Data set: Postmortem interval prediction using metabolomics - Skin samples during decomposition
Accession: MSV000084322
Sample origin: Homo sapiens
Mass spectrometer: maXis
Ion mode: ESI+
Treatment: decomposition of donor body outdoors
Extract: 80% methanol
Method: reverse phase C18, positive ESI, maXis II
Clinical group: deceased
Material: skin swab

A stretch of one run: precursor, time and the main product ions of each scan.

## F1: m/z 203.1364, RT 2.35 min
strong (>30%): 85.043 187.099
medium (5-30%): 123.080

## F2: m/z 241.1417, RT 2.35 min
strong (>30%): 113.064 163.070 164.053 181.145 224.014
medium (5-30%): 223.131

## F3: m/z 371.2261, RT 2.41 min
strong (>30%): 89.060 371.222
medium (5-30%): 133.080 177.080 183.090 187.090 221.091 221.136 224.146 259.023 265.173 295.087 319.052 327.061 327.196 329.209 369.145 369.195
weak (<5%): 326.196

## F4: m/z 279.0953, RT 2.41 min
strong (>30%): 279.091
medium (5-30%): 108.028 124.081 155.979 174.021 186.035 204.054 205.050 205.989 213.117 273.021
weak (<5%): 226.155

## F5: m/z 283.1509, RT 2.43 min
strong (>30%): 283.150
medium (5-30%): 95.084 101.060 125.095 139.108 171.131 224.125 247.248 253.035 265.156 265.234 266.247 267.955 281.121
weak (<5%): 95.866

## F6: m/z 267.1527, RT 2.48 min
strong (>30%): 249.110
medium (5-30%): 149.124 161.007 175.024 207.105 221.118 230.044 249.051 250.106 265.213
weak (<5%): 259.747

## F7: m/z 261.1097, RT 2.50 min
strong (>30%): 165.090 181.081 245.149 250.100 259.016
medium (5-30%): 217.062

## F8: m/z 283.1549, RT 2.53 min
strong (>30%): 123.117 127.037 145.042 171.000 237.114 265.143 281.135
medium (5-30%): 215.057 243.055 245.062 246.106 265.253 266.141 278.754

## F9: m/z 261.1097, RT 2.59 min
strong (>30%): 261.106
medium (5-30%): 127.071 209.151 227.157 232.222 244.139

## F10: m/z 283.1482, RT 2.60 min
strong (>30%): 283.152
medium (5-30%): 85.103 129.095 153.129 165.162 181.156 185.151 192.973 201.095 223.048 225.112 247.131 247.247 251.061 252.990 263.104 265.130 265.243 281.077 281.131
weak (<5%): 223.100 266.254

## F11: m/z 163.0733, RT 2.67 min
strong (>30%): 105.033 163.073

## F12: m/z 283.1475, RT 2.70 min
strong (>30%): 111.042 113.097 125.125 128.076 140.089 167.110 172.128 179.002 199.169 221.124 237.134 247.139 247.242 248.150 249.141 249.182 265.146 266.217 281.133

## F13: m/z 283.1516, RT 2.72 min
strong (>30%): 283.149
medium (5-30%): 85.099 139.118 163.142 177.059 223.087 247.162 247.192 247.246 249.145 265.138 265.250 266.120 267.156 281.122
weak (<5%): 196.987 248.288 280.028 281.261

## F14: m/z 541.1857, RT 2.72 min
strong (>30%): 541.192
medium (5-30%): 161.052 169.047 225.109 227.168 261.105 261.128 267.158 268.158 272.095 279.127 283.149 283.168 295.103 311.145 336.993 337.096 338.087 383.117 453.204 481.327 512.104

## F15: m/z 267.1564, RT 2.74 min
strong (>30%): 267.154
medium (5-30%): 101.059 105.072 176.043 187.084 192.105 211.092 221.143 249.115
weak (<5%): 209.121 265.111

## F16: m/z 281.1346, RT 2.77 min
strong (>30%): 109.067 125.059 126.055 165.087 191.145 192.109 221.078 247.170 251.125 264.227
medium (5-30%): 145.045 181.158 209.089 215.020 239.862 239.936 240.766 247.230 265.265

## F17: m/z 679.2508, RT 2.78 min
strong (>30%): 337.103 365.136
medium (5-30%): 337.058 338.096 366.133
weak (<5%): 325.142 337.027 367.162

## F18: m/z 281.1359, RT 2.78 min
strong (>30%): 281.135
medium (5-30%): 99.047 105.010 122.013 127.080 133.104 135.096 140.038 165.078 168.075 176.084 177.162 203.042 203.089 234.085 241.014 247.243 251.098 263.129 265.115
weak (<5%): 262.104

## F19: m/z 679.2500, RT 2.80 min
strong (>30%): 337.106 365.135
medium (5-30%): 338.105 366.136 367.138
weak (<5%): 337.029 366.085

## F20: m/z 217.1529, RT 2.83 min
strong (>30%): 139.105 157.118 169.087 172.136 173.120 189.085 201.131
medium (5-30%): 114.120

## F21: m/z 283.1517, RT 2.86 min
strong (>30%): 283.150
medium (5-30%): 97.065 109.071 116.991 123.041 145.060 153.076 153.121 155.141 179.058 180.076 195.100 197.011 199.062 215.008 229.034 233.030 237.036 263.154 265.122 266.112 281.167

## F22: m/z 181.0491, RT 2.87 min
strong (>30%): 181.046
medium (5-30%): 137.023 147.081 153.051
weak (<5%): 113.963

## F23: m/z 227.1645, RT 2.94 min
strong (>30%): 109.100 127.115 149.059 191.148 209.131 209.157 227.168
medium (5-30%): 97.060 109.056 119.087 121.104 123.073 127.089 133.094 144.049 147.101 151.108 167.139 186.146 196.152 210.158 211.092

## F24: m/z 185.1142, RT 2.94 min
strong (>30%): 185.112
medium (5-30%): 99.084 124.119 167.108 168.136 181.127 181.957

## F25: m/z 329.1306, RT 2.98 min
strong (>30%): 93.071 283.111 301.132
medium (5-30%): 109.096 111.080 143.106 149.063 183.093 185.056 211.008 211.159 215.047 221.112 265.132 291.159 293.083 296.146 301.103 305.087 311.217 319.151 327.219

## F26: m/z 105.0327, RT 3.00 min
strong (>30%): 105.034
medium (5-30%): 105.009 105.071

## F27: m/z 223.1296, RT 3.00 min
strong (>30%): 223.131
medium (5-30%): 105.035 133.029 135.047 139.081 177.087 195.129 205.085 205.160
weak (<5%): 150.971

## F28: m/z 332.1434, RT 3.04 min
strong (>30%): 149.058
medium (5-30%): 105.028 167.077 187.121 241.032 265.135 275.151 280.161 297.133 305.088 311.136 315.146
weak (<5%): 150.059 170.038 315.099

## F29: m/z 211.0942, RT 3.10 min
strong (>30%): 211.093
medium (5-30%): 98.984 149.058
weak (<5%): 89.059 95.081 100.039 105.032 109.093 110.074 113.093 116.999 127.103 135.095 137.096 150.027 150.060 155.046 169.120 175.107 175.158 192.066 193.159

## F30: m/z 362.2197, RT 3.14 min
strong (>30%): 89.058 90.063 133.045 133.080 163.074 164.080 177.113
medium (5-30%): 104.073 105.036 107.049 135.068 163.054 177.082 178.126 219.055 226.155 255.065 270.021 307.178 309.184 327.190 345.140

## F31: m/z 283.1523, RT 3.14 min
strong (>30%): 107.050 133.066 134.065 147.080 168.139 187.110 243.017 263.234 281.156
medium (5-30%): 99.035 99.050 108.037 145.058 162.097 183.106 188.105 207.143 231.177 247.146 247.212 248.259 249.150

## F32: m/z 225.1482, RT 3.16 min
strong (>30%): 105.027 107.079 127.110 135.100 173.129 207.139 209.152
medium (5-30%): 97.007 138.068 143.112 147.113 208.115 208.137

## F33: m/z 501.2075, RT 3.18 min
strong (>30%): 118.063 185.011 187.145 225.150 237.152 239.091 249.128 261.113 262.116 265.143 275.076 283.143 285.074 291.116 297.165 298.083 337.114 343.134 455.141 477.796 483.275 499.177

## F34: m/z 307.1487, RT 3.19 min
strong (>30%): 307.149
medium (5-30%): 90.973 107.054 147.046 198.110 205.060 223.029 227.151 237.037 241.129 249.147 260.133 262.163 265.136 285.045 289.150 290.993
weak (<5%): 177.084 264.134

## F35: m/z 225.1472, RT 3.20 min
strong (>30%): 225.147
medium (5-30%): 84.081 89.967 167.055 173.094 191.020 193.049 195.131 201.043 207.115 208.123 209.144 221.008 221.070

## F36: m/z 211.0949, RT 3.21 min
strong (>30%): 149.063
medium (5-30%): 95.035 95.087 105.020 105.038 119.089 166.983 175.142 192.084 193.117 194.191 209.109

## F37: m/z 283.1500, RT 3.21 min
strong (>30%): 249.182 283.150
medium (5-30%): 93.076 95.090 101.063 125.098 126.017 135.113 136.077 144.106 159.074 177.106 181.161 183.135 187.120 193.134 209.203 213.193 228.054 252.173 265.133 265.738

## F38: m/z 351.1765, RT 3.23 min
strong (>30%): 195.092 349.189 351.179
medium (5-30%): 149.056 155.107 161.999 185.082 207.000 223.113 229.046 251.100 261.083 278.164 286.111 310.100 315.212 331.228 333.117 333.150 335.206 337.191 341.118

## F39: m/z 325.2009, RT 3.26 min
strong (>30%): 325.196
medium (5-30%): 95.087 109.065 113.084 127.069 139.052 149.060 161.007 175.108 179.005 181.043 189.051 191.072 211.082 222.083 240.106 243.165 267.064 307.174 309.157 323.123 323.192

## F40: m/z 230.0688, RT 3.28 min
strong (>30%): 105.033 106.036 150.059 179.001 197.012 215.021 230.069
medium (5-30%): 97.091 105.005 112.970 118.981 145.007 149.027 149.053 160.993 163.021 181.043 196.965 207.043 212.097 213.099 225.067

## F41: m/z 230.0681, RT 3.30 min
strong (>30%): 105.035 215.019
medium (5-30%): 106.035 140.043 149.057 150.063 150.149 164.975 169.132 177.133 178.973 178.993 179.009 179.989 181.026 197.018 198.008 216.033

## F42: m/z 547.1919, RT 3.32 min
strong (>30%): 337.104
medium (5-30%): 233.077 338.108

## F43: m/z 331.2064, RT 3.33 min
strong (>30%): 149.058 331.206
medium (5-30%): 149.014 150.060 167.058 171.010 194.074 203.113 207.095 215.021 219.055 219.940 224.100 233.161 241.123 258.104 265.181 273.099 278.105 293.211 313.169 329.205

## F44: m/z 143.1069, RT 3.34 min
strong (>30%): 97.098 125.093 143.104
medium (5-30%): 80.976 95.050 98.101 101.095 111.027 125.051 126.104 129.059

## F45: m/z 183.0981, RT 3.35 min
strong (>30%): 183.099
medium (5-30%): 99.043 123.083 137.102 137.141 139.092 139.111 141.123 156.143 159.972 161.097
weak (<5%): 109.101 155.077

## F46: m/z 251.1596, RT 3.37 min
strong (>30%): 251.162
medium (5-30%): 83.015 123.043 133.091 164.131 193.098 209.088 233.127 234.158

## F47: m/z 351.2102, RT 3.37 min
strong (>30%): 351.212
medium (5-30%): 105.027 133.085 149.057 167.070 174.094 177.078 188.145 196.965 204.110 235.087 267.002 283.043 293.173 296.935 315.198 319.146 333.204 335.139 349.088 349.165 349.197

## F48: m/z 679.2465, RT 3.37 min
strong (>30%): 337.109 365.135
medium (5-30%): 335.174 337.018 338.104 365.201 366.134 367.135
weak (<5%): 351.182 363.210 367.203

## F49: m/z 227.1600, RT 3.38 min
strong (>30%): 149.058 211.083
medium (5-30%): 95.046 97.101 105.032 123.123 139.109 145.053 148.099 153.060 153.084 160.987 169.103 173.076 184.132 191.134 196.088 209.116 209.145 210.157 212.097 215.031

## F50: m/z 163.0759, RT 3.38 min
strong (>30%): 105.030 163.072
medium (5-30%): 124.084 131.052

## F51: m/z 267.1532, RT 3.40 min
strong (>30%): 96.055 111.116 151.082 177.088 181.080 204.999 207.102 207.130 209.113 221.122 225.105 227.078 247.185 249.111 259.044 265.137
medium (5-30%): 228.271

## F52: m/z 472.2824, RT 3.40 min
strong (>30%): 133.084 233.077 261.107 263.090
medium (5-30%): 129.031 131.062 165.090 172.064 177.100 189.070 199.116 221.143 222.107 234.064 235.049 247.091 249.146 264.089 265.118 265.141 277.076 309.195

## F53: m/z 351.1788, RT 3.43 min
strong (>30%): 135.109 159.068 231.078 235.079 235.096 251.095 277.074 278.102 284.129 333.153 340.173 349.196
medium (5-30%): 105.018 177.111 185.081 191.072 235.017 293.122 306.127 307.135 329.120 333.204

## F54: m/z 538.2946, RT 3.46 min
strong (>30%): 538.292
medium (5-30%): 133.076 133.089 137.060 175.085 177.112 221.143 253.012 255.068 277.098 285.059 325.116 331.152 337.199 379.173 489.720 519.175 527.304 535.268 535.788
weak (<5%): 133.056 337.108

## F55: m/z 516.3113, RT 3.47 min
strong (>30%): 89.062 133.087 177.112
medium (5-30%): 89.045 131.080 138.069 139.069 155.096 175.100 207.133 219.117 221.131 233.071 239.148 245.138 249.056 253.994 277.140 283.177 305.117 307.144 352.969

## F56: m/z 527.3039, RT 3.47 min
strong (>30%): 133.085 177.110
medium (5-30%): 89.057 107.054 133.046 133.060 178.119 181.062 185.069 207.106 213.099 221.133 222.146 233.077 249.146 261.098 284.181 337.104 483.282 507.283 525.183 525.280

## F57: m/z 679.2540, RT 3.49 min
strong (>30%): 337.103 365.132 366.142
medium (5-30%): 338.105 367.169
weak (<5%): 191.113 365.192 368.209

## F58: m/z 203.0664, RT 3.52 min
strong (>30%): 203.063
medium (5-30%): 111.073 160.980 169.103

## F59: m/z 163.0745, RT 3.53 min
strong (>30%): 163.078
medium (5-30%): 105.034
weak (<5%): 85.048 109.101

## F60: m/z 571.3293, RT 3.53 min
strong (>30%): 133.083 177.109 337.095 365.137
medium (5-30%): 89.044 89.059 105.037 166.091 175.100 179.117 197.110 221.134 232.125 261.090 265.162 276.156 283.177 327.186 363.181 399.076 569.200 569.316

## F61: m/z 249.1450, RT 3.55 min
strong (>30%): 249.144
weak (<5%): 99.041 113.066 161.089 175.095 185.042 197.020 215.063 220.089 229.078 232.064 244.792

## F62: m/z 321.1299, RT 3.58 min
strong (>30%): 321.131
medium (5-30%): 86.096 167.053 187.079 200.072 229.198 233.140 269.185 274.063 274.163 305.191
weak (<5%): 124.050 191.067 214.993 229.117 247.066 299.072 301.108 305.081 319.135 319.203 319.226

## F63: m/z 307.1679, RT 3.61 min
strong (>30%): 99.043 105.068 147.114 150.097 159.082 173.090 179.071 187.108 204.142 209.016 215.134 223.103 224.068 237.165 245.131 283.052 283.121 291.197 295.100 305.127 305.156 305.237
